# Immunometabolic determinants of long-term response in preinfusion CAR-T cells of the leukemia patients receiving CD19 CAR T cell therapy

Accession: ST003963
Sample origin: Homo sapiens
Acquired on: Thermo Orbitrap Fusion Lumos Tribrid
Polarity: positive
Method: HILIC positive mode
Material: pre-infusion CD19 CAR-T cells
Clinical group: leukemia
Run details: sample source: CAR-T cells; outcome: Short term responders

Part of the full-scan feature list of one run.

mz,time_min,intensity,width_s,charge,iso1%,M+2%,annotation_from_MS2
403.4257,1.08,2.9e6,4,1,19,-,
130.1588,1.08,2.6e6,2,-,-,-,
195.1227,1.08,1.7e6,13,1,10,-,
256.2998,1.08,1.6e6,5,-,-,-,
186.2216,1.09,5.0e7,10,1,12,1,Tributylamine; C12H27N [M+H]+
214.2528,1.09,2.1e6,5,1,20,-,
636.4232,1.09,1.1e6,4,1,36,-,
74.0600,1.10,2.2e7,10,1,4,-,
136.0616,1.10,4.1e6,5,-,-,-,
75.0439,1.10,3.9e6,10,-,-,-,
75.0996,1.10,1.4e6,5,-,-,-,
113.1072,1.10,1.4e6,18,-,-,-,C6H13N2+
703.5745,1.11,1.3e7,7,1,43,13,
701.5589,1.11,2.1e6,5,1,41,-,C39H78N2O6P+
200.2373,1.11,1.3e6,7,-,-,-,
129.1022,1.11,1.2e6,15,-,-,-,C6H13N2O+
316.3211,1.11,1.1e6,5,-,-,-,
594.3764,1.11,1.1e6,5,1,28,-,
147.1127,1.11,1.1e6,9,-,-,-,
288.2897,1.12,1.5e6,7,-,-,-,
125.1072,1.13,4.6e6,5,1,8,-,C7H13N2+
178.2860,1.13,2.1e6,2,-,-,-,
675.5432,1.13,1.7e6,7,1,45,13,C37H75N2O6P [M+H]+
93.0213,1.13,1.0e6,36,-,-,-,
207.0174,1.14,2.0e6,11,-,-,-,
158.1538,1.15,1.7e6,13,-,-,-,
130.1589,1.16,1.5e7,3,1,9,-,
193.0018,1.16,1.8e6,14,-,-,-,
165.9908,1.16,9.7e5,13,-,-,-,
524.3709,1.17,4.7e6,5,1,30,5,LPC 18:0; C26H54NO7P [M+H]+
136.0616,1.17,3.9e6,5,-,-,-,
337.1426,1.17,1.3e6,10,-,-,-,C13H25N2O6S+
83.0602,1.18,1.9e6,8,-,-,-,C4H7N2+
178.2828,1.18,1.9e6,4,-,-,-,
114.0912,1.18,1.8e6,8,-,-,-,C6H12NO+
496.3398,1.18,1.2e6,3,1,43,-,
522.3554,1.18,1.0e6,4,-,-,-,
74.0964,1.19,4.7e7,14,1,5,-,
229.0038,1.19,2.0e6,153,-,-,-,
138.0913,1.19,1.8e6,13,-,-,-,
247.0939,1.19,1.3e6,42,1,17,-,C10H11N6O2+
139.1229,1.19,1.1e6,47,-,-,-,C8H15N2+
88.0756,1.19,1.0e6,22,-,-,-,C4H10NO+
136.0617,1.22,3.4e6,8,-,-,-,C5H6N5+
113.0709,1.23,9.3e6,2,-,-,-,C5H9N2O+
98.0712,1.23,4.3e6,2,-,-,-,C4H8N3+
99.0552,1.23,1.2e6,6,-,-,-,C4H7N2O+
188.0930,1.24,9.9e5,15,-,-,-,
264.1595,1.25,1.6e6,145,1,19,-,C15H22NO3+
85.0760,1.27,4.9e6,10,-,-,-,C4H9N2+
97.0760,1.27,1.3e6,8,1,7,-,C5H9N2+
98.0712,1.28,3.3e6,4,-,-,-,C4H8N3+
114.0913,1.28,1.7e6,9,-,-,-,C6H12NO+
81.0447,1.28,1.1e6,4,-,-,-,
83.0603,1.31,2.6e6,9,-,-,-,
110.0712,1.31,1.2e6,10,-,-,-,
99.0553,1.31,1.1e6,5,-,-,-,C4H7N2O+
74.0965,1.34,2.3e7,2,-,-,-,
100.0756,1.36,2.5e6,16,-,-,-,
114.0913,1.36,1.3e6,4,-,-,-,C6H12NO+
98.0712,1.37,3.1e6,3,-,-,-,C4H8N3+
81.0447,1.38,1.2e6,2,-,-,-,
74.0964,1.39,2.7e7,4,1,4,-,
122.0965,1.39,1.3e7,16,-,-,-,C8H12N+
113.1073,1.39,1.1e6,6,-,-,-,C6H13N2+
123.0997,1.42,1.2e6,44,-,-,-,
113.1072,1.44,9.7e5,3,-,-,-,C6H13N2+
98.0712,1.45,7.3e6,3,1,5,-,C4H8N3+
85.0760,1.45,5.3e6,3,1,5,-,C4H9N2+
83.0603,1.45,3.5e6,9,1,4,-,
113.0709,1.45,3.4e6,3,-,-,-,C5H9N2O+
79.0212,1.45,2.8e6,11,-,-,-,
81.0446,1.45,2.6e6,2,-,-,-,
99.0552,1.45,2.0e6,3,-,-,-,C4H7N2O+
101.0709,1.45,1.2e6,3,-,-,-,C4H9N2O+
163.0978,1.45,1.2e6,4,-,-,-,C8H11N4+
140.0818,1.45,1.1e6,3,-,-,-,C6H10N3O+
97.0760,1.46,1.5e6,4,-,-,-,C5H9N2+
75.0997,1.47,1.1e6,3,-,-,-,
130.1590,1.50,1.2e7,21,1,1,-,
74.0965,1.51,2.5e7,3,-,-,-,
136.0617,1.51,2.4e6,12,-,-,-,C5H6N5+
136.0617,1.56,2.0e6,2,-,-,-,C5H6N5+
98.0712,1.58,5.9e6,2,-,-,-,C4H8N3+
83.0603,1.58,2.8e6,6,-,-,-,
81.0447,1.58,2.1e6,5,-,-,-,
99.0553,1.58,1.8e6,6,-,-,-,C4H7N2O+
140.0818,1.58,1.0e6,2,-,-,-,C6H10N3O+
85.0760,1.59,5.6e6,2,1,5,-,C4H9N2+
136.0617,1.64,2.2e6,8,-,-,-,C5H6N5+
100.0756,1.67,2.3e6,2,-,-,-,
98.0712,1.68,5.6e6,5,-,-,-,C4H8N3+
83.0603,1.68,2.9e6,7,-,-,-,
113.0709,1.68,2.1e6,9,1,5,-,C5H9N2O+
125.1072,1.68,2.0e6,5,-,-,-,C7H13N2+
99.0552,1.68,1.6e6,4,-,-,-,C4H7N2O+
123.0553,1.69,3.4e7,19,1,6,-,Nicotinamide; C6H6N2O [M+H]+
74.0964,1.70,2.4e7,8,-,-,-,
98.0712,1.71,4.9e6,3,1,4,-,C4H8N3+
83.0603,1.74,2.1e6,5,-,-,-,
98.0712,1.79,2.6e6,2,-,-,-,
74.0964,1.80,2.2e7,4,1,5,-,
122.0965,1.80,1.2e7,26,-,-,-,C8H12N+
252.0197,1.80,8.8e6,157,-,-,-,
210.9931,1.80,3.2e6,156,-,-,-,
100.0757,1.80,2.6e6,17,-,-,-,
114.0913,1.80,1.0e6,15,-,-,-,C6H12NO+
136.0617,1.81,2.1e6,12,-,-,-,C5H6N5+
74.0965,1.82,2.1e7,3,-,-,-,
85.0760,1.84,8.6e6,3,1,4,-,C4H9N2+
101.0709,1.84,1.5e6,4,-,-,-,
98.0712,1.85,5.2e6,3,-,-,-,
83.0603,1.85,2.7e6,3,-,-,-,
99.0552,1.85,1.5e6,3,-,-,-,
110.0712,1.85,1.2e6,3,-,-,-,C5H8N3+
74.0964,1.87,2.2e7,4,-,-,-,
74.0964,1.93,2.2e7,6,-,-,-,
122.0964,1.93,1.1e7,12,-,-,-,C8H12N+
125.1073,1.93,2.6e6,27,-,-,-,C7H13N2+
98.0712,1.93,5.5e6,2,-,-,-,C4H8N3+
81.0446,1.93,2.7e6,2,-,-,-,C4H5N2+
83.0603,1.93,2.6e6,5,-,-,-,
136.0617,1.95,2.2e6,8,-,-,-,C5H6N5+
193.0019,1.95,1.5e6,84,-,-,-,
192.1595,1.96,1.0e7,21,1,9,-,Triisopropanolamine; C9H21NO3 [M+H]+
75.0997,1.96,9.5e5,7,-,-,-,
83.0603,2.01,2.1e6,5,-,-,-,
74.0964,2.02,2.1e7,6,-,-,-,
83.0603,2.04,2.1e6,5,-,-,-,
99.0552,2.04,1.1e6,3,-,-,-,
74.0964,2.06,1.9e7,5,-,-,-,
83.0603,2.13,2.3e6,5,-,-,-,
99.0553,2.14,1.6e6,8,-,-,-,
85.0760,2.16,9.0e6,3,1,4,-,C4H9N2+
97.0760,2.16,5.2e6,64,1,5,4,C5H9N2+
110.0712,2.16,1.4e6,2,-,-,-,C5H8N3+
98.0712,2.23,2.9e6,5,1,4,-,
100.0757,2.23,2.6e6,17,-,-,-,
74.0964,2.25,1.9e7,8,-,-,-,
136.0617,2.25,2.7e6,22,-,-,-,Adenine; C5H5N5 [M+H]+
99.0552,2.26,9.4e5,2,-,-,-,
100.0757,2.31,2.5e6,7,-,-,-,
98.0712,2.34,2.4e6,3,-,-,-,
74.0964,2.35,1.7e7,10,-,-,-,
98.0712,2.40,4.0e6,2,-,-,-,
83.0603,2.40,2.0e6,5,-,-,-,C4H7N2+
100.0756,2.42,2.7e6,5,-,-,-,
85.0760,2.44,5.4e6,4,-,-,-,
83.0603,2.44,2.5e6,3,-,-,-,C4H7N2+
81.0447,2.44,1.9e6,2,-,-,-,C4H5N2+
113.0709,2.44,1.9e6,3,-,-,-,C5H9N2O+
98.0712,2.44,5.2e6,2,-,-,-,
74.0965,2.50,1.3e7,3,-,-,-,
110.0712,2.53,1.0e6,5,-,-,-,C5H8N3+
136.0617,2.55,2.8e6,19,-,-,-,Adenine; C5H5N5 [M+H]+
98.0712,2.56,4.6e6,4,-,-,-,
83.0603,2.56,2.9e6,7,-,-,-,C4H7N2+
81.0446,2.56,2.2e6,4,1,5,-,C4H5N2+
113.0708,2.56,2.1e6,6,1,7,-,C5H9N2O+
99.0552,2.56,1.9e6,3,-,-,-,
98.0712,2.65,6.1e6,3,1,5,-,
83.0603,2.65,3.3e6,6,-,-,-,C4H7N2+
81.0447,2.65,2.8e6,2,-,-,-,C4H5N2+
113.0708,2.65,2.6e6,6,-,-,-,C5H9N2O+
74.0964,2.68,1.3e7,7,-,-,-,
122.0964,2.68,1.1e7,41,-,-,-,C8H12N+
130.1590,2.68,2.3e6,14,-,-,-,
125.1073,2.68,2.5e6,37,-,-,-,C7H13N2+
100.0756,2.68,2.4e6,11,-,-,-,
83.0603,2.71,2.9e6,9,-,-,-,C4H7N2+
81.0446,2.71,1.7e6,3,1,5,-,C4H5N2+
101.0709,2.71,1.5e6,15,-,-,-,
99.0552,2.72,2.3e6,8,-,-,-,C4H7N2O+
113.0709,2.75,1.9e6,3,-,-,-,C5H9N2O+
74.0964,2.77,9.6e6,3,-,-,-,
85.0760,2.80,8.0e6,3,1,5,-,
110.0712,2.80,1.4e6,7,-,-,-,C5H8N3+
101.0709,2.80,1.3e6,7,-,-,-,
247.0938,2.82,2.0e6,30,1,12,-,C10H11N6O2+
123.0997,2.82,1.0e6,103,-,-,-,
83.0603,2.86,2.4e6,2,-,-,-,C4H7N2+
98.0712,2.87,4.9e6,2,-,-,-,
81.0447,2.87,2.4e6,3,1,6,-,C4H5N2+
113.0709,2.87,2.3e6,3,1,6,-,C5H9N2O+
100.0756,2.87,2.0e6,3,-,-,-,
99.0552,2.87,2.0e6,3,-,-,-,C4H7N2O+
122.0964,2.91,1.1e7,13,-,-,-,C8H12N+
74.0964,2.91,9.3e6,12,-,-,-,
136.0617,2.91,2.7e6,76,-,-,-,Adenine; C5H5N5 [M+H]+
100.0756,2.91,2.1e6,9,-,-,-,
110.0712,2.96,1.0e6,5,-,-,-,C5H8N3+
98.0712,2.97,4.3e6,3,1,4,-,C4H8N3+
81.0447,2.97,1.8e6,2,-,-,-,C4H5N2+
88.0756,2.99,9.8e5,3,-,-,-,C4H10NO+
98.0712,3.01,3.6e6,4,-,-,-,C4H8N3+
122.0964,3.02,1.0e7,44,-,-,-,C8H12N+
88.0756,3.02,9.9e5,10,-,-,-,C4H10NO+
85.0760,3.03,7.5e6,4,1,4,1,C4H9N2+
110.0712,3.03,1.0e6,3,-,-,-,C5H8N3+
100.0756,3.04,2.0e6,4,-,-,-,
99.0552,3.04,1.2e6,4,-,-,-,C4H7N2O+
98.0712,3.08,2.9e6,2,-,-,-,
125.1073,3.09,2.3e6,9,-,-,-,C7H13N2+
83.0603,3.09,2.1e6,4,-,-,-,
74.0964,3.13,6.6e6,21,-,-,-,
85.0760,3.13,5.5e6,3,-,-,-,
98.0712,3.13,4.7e6,2,-,-,-,
83.0603,3.13,2.2e6,2,-,-,-,
97.0759,3.13,1.8e6,7,-,-,-,C5H9N2+
98.0712,3.20,4.5e6,5,1,4,-,C4H8N3+
83.0603,3.20,1.8e6,14,-,-,-,C4H7N2+
81.0447,3.20,1.6e6,5,-,-,-,C4H5N2+
99.0552,3.20,1.6e6,7,-,-,-,C4H7N2O+
113.0709,3.20,1.3e6,7,1,7,-,C5H9N2O+
88.0756,3.20,9.5e5,13,-,-,-,C4H10NO+
101.0709,3.20,1.1e6,5,-,-,-,C4H9N2O+
97.0760,3.23,1.0e6,2,-,-,-,C5H9N2+
85.0760,3.27,4.0e6,7,-,-,-,
97.0759,3.28,1.1e6,3,-,-,-,C5H9N2+
85.0760,3.35,5.0e6,3,-,-,-,
101.0709,3.38,1.4e6,26,-,-,-,C4H9N2O+
100.0756,3.39,1.5e6,32,-,-,-,
98.0712,3.41,3.9e6,2,-,-,-,
83.0603,3.41,1.5e6,3,-,-,-,
85.0760,3.46,2.7e6,3,1,4,2,
98.0712,3.46,1.5e6,3,-,-,-,
98.0712,3.50,1.7e6,2,-,-,-,
98.0712,3.57,3.4e6,3,1,3,-,
83.0603,3.57,1.2e6,11,-,-,-,C4H7N2+
97.0759,3.59,2.3e6,93,-,-,-,C5H9N2+
83.0603,3.63,1.0e6,5,-,-,-,
85.0760,3.63,2.7e6,5,-,-,-,
130.1590,3.68,3.8e6,19,-,-,-,
98.0712,3.68,1.5e6,2,-,-,-,
98.0712,3.76,3.8e6,2,-,-,-,
85.0760,3.76,1.2e6,2,-,-,-,
83.0603,3.76,1.0e6,10,-,-,-,
122.0964,3.77,5.2e6,36,-,-,-,C8H12N+
98.0712,3.80,4.3e6,2,-,-,-,
85.0760,3.81,1.3e6,2,-,-,-,
98.0712,3.89,2.2e6,2,-,-,-,
98.0712,4.12,1.1e6,2,-,-,-,
782.5690,4.14,1.8e6,12,1,48,-,
786.5999,4.19,5.8e6,12,-,-,-,PC 36:2; C44H84NO8P [M+H]+
788.6118,4.19,1.3e6,14,-,-,-,
784.5845,4.21,3.8e6,11,1,50,-,
787.6037,4.21,3.0e6,12,-,-,-,
136.0617,4.21,1.7e6,4,-,-,-,
137.0457,4.22,4.7e6,17,1,6,-,
760.5845,4.30,8.3e6,10,1,46,13,PC 34:1; C42H82NO8P [M+H]+
758.5691,4.30,3.8e6,9,1,46,-,C42H81NO8P+
98.0712,4.31,1.7e6,4,-,-,-,
85.0759,4.31,1.4e6,2,-,-,-,
732.5537,4.35,1.5e6,9,1,44,-,
202.2165,4.47,2.8e7,23,-,-,-,
186.2217,4.47,2.1e7,120,1,13,-,Tributylamine; C12H27N [M+H]+
203.2197,4.50,2.2e6,21,-,-,-,
130.1590,4.60,1.0e7,19,-,-,-,
650.4391,4.60,1.5e6,3,1,39,11,C33H65NO9P+
137.0457,4.66,7.2e6,12,1,6,-,
703.5746,4.73,6.4e6,4,1,42,11,
74.0964,4.79,1.2e7,4,-,-,-,
74.0964,4.86,1.3e7,7,1,5,-,
524.3710,4.86,2.4e6,3,1,30,5,LPC 18:0; C26H54NO7P [M+H]+
496.3398,4.89,3.8e6,3,1,26,4,LPC 16:0; C24H50NO7P [M+H]+
627.5346,4.92,2.1e6,4,1,44,15,C41H71O4+
113.1072,4.99,2.7e6,6,1,7,-,C6H13N2+
158.1539,5.06,1.5e6,6,1,10,-,
136.0617,5.08,4.1e6,75,-,-,-,Adenine; C5H5N5 [M+H]+
199.0012,5.08,2.0e6,25,1,7,41,
181.0285,5.09,1.3e6,28,-,-,-,
74.0964,5.12,6.2e6,2,-,-,-,
140.0018,5.12,1.5e6,26,1,5,-,
74.0964,5.18,1.9e7,4,1,0,-,
74.0964,5.20,1.7e7,5,1,0,-,
74.0964,5.29,1.2e7,7,-,-,-,
158.1539,5.31,1.7e6,5,1,11,-,
137.0457,5.44,3.1e6,7,1,5,-,
717.0605,5.54,1.2e6,14,1,8,46,
713.0666,5.55,2.7e6,14,1,13,78,
711.0695,5.55,2.2e6,14,1,13,-,
709.0725,5.55,1.1e6,14,1,12,-,
104.1069,5.57,5.6e7,5,1,0,-,
105.1101,5.57,3.5e6,8,1,4,-,
104.1070,5.59,5.3e7,3,1,0,-,
208.1161,5.59,2.1e7,7,1,11,-,
130.1590,5.70,9.5e5,11,-,-,-,
233.0544,5.76,2.7e6,3,1,6,38,
121.0841,5.93,3.6e6,3,-,-,-,
113.1072,6.03,1.1e6,2,-,-,-,C6H13N2+
132.0524,6.05,1.1e6,5,1,9,-,
167.0897,6.06,1.3e8,8,1,8,-,
121.0841,6.06,6.3e7,8,1,8,-,
104.0575,6.06,6.7e6,8,-,-,-,
119.0685,6.06,1.9e6,6,-,-,-,
118.0651,6.06,1.5e6,8,-,-,-,
150.0631,6.06,1.1e6,8,1,9,-,
211.0535,6.07,5.1e6,11,1,8,-,
120.0808,6.07,1.0e6,9,-,-,-,
168.1661,6.11,1.2e6,12,-,-,-,
199.0012,6.12,1.1e6,15,1,7,-,
167.1628,6.15,1.5e7,12,-,-,-,
113.1072,6.18,1.6e6,29,-,-,-,1;4-Diazabicyclo[2.2.2]octane; C6H12N2 [M+H]+
104.9923,6.27,1.9e6,6,1,2,-,
186.9954,6.27,1.4e6,5,1,8,-,
355.0204,6.28,2.3e6,3,1,9,-,
333.0385,6.29,2.8e6,3,1,9,-,
189.0049,6.29,2.8e6,4,1,6,-,
311.0567,6.29,2.2e6,3,1,9,-,
167.0229,6.30,7.0e6,4,1,4,1,
130.1590,6.31,1.0e6,23,1,10,-,
341.0829,6.32,1.4e6,6,1,7,-,
363.0648,6.32,1.4e6,7,1,5,-,
385.0467,6.32,1.1e6,7,-,-,-,
132.1018,6.33,1.4e6,17,1,7,-,C6H14NO2+
349.1273,6.34,2.0e6,4,-,-,-,
359.1245,6.34,1.3e6,9,1,18,-,
197.0492,6.34,9.8e6,4,-,-,-,
188.0918,6.34,7.1e6,11,1,8,1,C8H14NO4+
219.0312,6.34,2.5e6,7,-,-,-,
371.1092,6.34,1.9e6,4,-,-,-,
393.0912,6.34,1.0e6,5,-,-,-,
415.0731,6.34,1.0e6,5,-,-,-,
265.1118,6.35,1.9e6,3,1,12,5,C12H17N4OS+
140.0682,6.35,1.1e6,10,1,7,-,
104.9923,6.40,2.9e6,7,1,2,-,
186.9955,6.40,2.1e6,6,1,5,-,
268.9984,6.40,1.3e6,5,1,6,7,
112.8956,6.50,1.7e6,2,-,-,-,
300.9465,6.50,1.3e6,3,-,-,-,
218.9433,6.51,7.6e6,8,1,5,14,
156.0421,6.51,4.3e6,7,1,6,8,
318.9186,6.52,2.2e6,6,-,-,-,
416.8957,6.52,1.3e6,5,-,-,-,
414.8975,6.53,4.3e6,5,-,-,-,
512.8742,6.53,2.6e6,5,-,-,-,
610.8513,6.53,1.7e6,5,1,14,49,
528.8482,6.54,1.5e7,4,1,11,43,
626.8252,6.54,8.9e6,4,1,13,49,
724.8019,6.54,2.1e6,4,1,13,54,
234.9174,6.55,9.7e7,5,1,4,22,
332.8944,6.55,9.2e7,4,1,7,29,
430.8713,6.55,1.7e7,4,1,10,35,
336.8904,6.55,2.9e6,4,1,9,5,
238.9134,6.55,1.5e6,5,-,-,-,
532.8450,6.55,1.1e6,4,1,13,13,
630.8223,6.55,1.0e6,4,-,-,-,
434.8677,6.55,9.5e5,4,1,12,-,
136.9401,6.56,8.6e7,5,1,2,15,
112.8956,6.56,3.7e6,6,-,-,-,
308.8500,6.56,2.4e6,5,1,6,56,
114.8928,6.56,1.1e6,6,-,-,-,
514.8726,6.56,9.6e5,5,1,13,15,
316.9204,6.57,1.1e7,6,-,-,-,
176.8754,6.57,1.5e6,7,-,-,-,
74.0964,6.71,1.7e6,16,-,-,-,
199.0012,6.71,1.0e6,13,1,7,-,
113.1072,6.73,1.8e6,18,-,-,-,C6H13N2+
80.1309,6.74,4.0e6,4,-,-,-,
204.1229,6.74,1.6e6,6,1,9,-,C9H18NO4+
131.1178,6.76,1.0e6,9,-,-,-,
80.1309,6.82,2.6e7,3,1,5,-,
126.1364,6.83,5.8e7,4,1,6,1,
125.1303,6.83,1.1e6,4,-,-,-,
80.1310,6.84,2.8e7,3,1,4,-,
188.0918,6.84,3.6e6,15,1,9,-,C8H14NO4+
113.1073,6.85,1.6e6,6,-,-,-,C6H13N2+
74.0965,6.85,1.6e6,4,-,-,-,
159.1128,6.85,9.4e5,62,1,8,-,
116.0705,6.87,9.7e6,5,1,6,1,C5H10NO2+
305.0845,6.87,1.6e6,3,1,11,-,
131.1178,6.88,1.8e6,5,1,7,-,C6H15N2O+
126.0220,6.89,2.7e6,3,-,-,-,
170.1003,6.90,9.1e6,3,1,4,-,
334.1066,6.90,6.7e6,3,1,11,-,
160.0345,6.90,4.7e6,2,1,10,-,
169.9858,6.90,4.0e6,3,-,-,-,
324.0408,6.90,3.1e6,2,-,-,-,
333.9923,6.90,2.4e6,7,-,-,-,
252.1035,6.90,1.8e6,2,-,-,-,
251.9890,6.90,1.7e6,2,-,-,-,
140.0681,6.90,1.4e6,3,-,-,-,
242.0377,6.90,9.9e5,2,-,-,-,
284.9724,6.91,2.0e6,3,-,-,-,
416.1098,6.91,1.9e6,2,-,-,-,
498.1127,6.91,1.6e6,2,-,-,-,
580.1156,6.91,1.5e6,2,-,-,-,
415.9953,6.91,1.2e6,2,-,-,-,
104.9883,6.94,1.5e6,9,-,-,-,
654.9696,6.94,1.1e6,8,-,-,-,
178.2820,6.95,3.3e6,2,-,-,-,
720.5165,6.95,3.0e6,6,-,-,-,
187.0035,6.95,1.9e6,9,-,-,-,
104.9956,6.95,1.5e6,9,-,-,-,
410.9573,6.95,1.3e6,5,-,-,-,
328.9539,6.95,1.1e6,6,-,-,-,
268.9986,6.96,1.3e9,8,1,7,1,
433.0047,6.96,4.7e8,8,1,11,2,
351.0016,6.96,4.2e8,8,-,-,-,
515.0077,6.96,3.6e8,7,1,13,3,
